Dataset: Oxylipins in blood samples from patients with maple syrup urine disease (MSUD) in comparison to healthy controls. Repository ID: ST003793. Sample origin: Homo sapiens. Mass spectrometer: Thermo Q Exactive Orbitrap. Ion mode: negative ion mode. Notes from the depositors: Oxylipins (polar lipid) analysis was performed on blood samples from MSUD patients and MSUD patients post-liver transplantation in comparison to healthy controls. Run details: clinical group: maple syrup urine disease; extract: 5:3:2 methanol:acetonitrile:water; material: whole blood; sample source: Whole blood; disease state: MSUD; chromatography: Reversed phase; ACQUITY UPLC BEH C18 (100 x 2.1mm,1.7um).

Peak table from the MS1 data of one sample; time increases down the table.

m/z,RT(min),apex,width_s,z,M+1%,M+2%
560.301,4.61,1.6e5,3,1,32,-
700.306,4.62,2.5e5,3,1,32,-
205.159,4.62,2.4e5,3,1,17,-
648.292,4.62,5.7e4,3,-,-,-
553.326,4.62,2.6e5,3,1,26,-
678.311,4.62,1.3e5,3,1,49,27
594.303,4.62,1.1e5,2,-,-,-
622.289,4.62,9.5e4,3,1,31,37
279.233,4.62,8.8e4,3,-,-,-
616.296,4.63,2.4e5,3,1,25,10
507.320,4.63,1.9e5,3,1,27,-
694.289,4.63,1.4e5,3,1,28,-
520.268,4.63,1.3e5,3,1,29,-
608.358,4.63,8.3e4,5,1,38,-
466.293,4.63,7.2e4,3,-,-,-
640.313,4.63,6.6e4,2,-,-,-
590.250,4.63,6.3e4,3,-,-,-
516.286,4.63,5.6e4,3,-,-,-
347.259,4.64,1.5e5,3,1,27,-
363.254,4.64,5.8e4,3,-,-,-
206.942,4.64,5.7e4,118,-,-,-
650.949,4.64,5.5e4,16,-,-,-
528.273,4.64,1.7e5,3,1,33,-
590.310,4.64,1.2e5,2,1,34,-
101.932,4.64,7.5e4,40,-,-,-
465.286,4.64,6.4e4,2,-,-,-
319.228,4.65,3.1e5,3,1,23,-
421.227,4.66,4.8e5,3,1,20,-
656.022,4.66,4.4e5,2,1,14,-
636.254,4.66,4.1e5,3,1,31,-
630.236,4.66,2.3e5,2,1,30,-
323.259,4.66,2.0e5,4,1,20,-
614.258,4.66,1.8e5,2,1,50,-
598.251,4.66,1.7e5,2,1,27,-
558.237,4.66,1.6e5,2,1,36,25
303.233,4.66,1.5e5,3,1,22,-
600.204,4.66,1.5e5,2,1,35,-
682.394,4.66,1.4e5,3,1,33,-
584.239,4.66,9.5e4,2,-,-,-
125.070,4.66,9.5e4,3,-,-,-
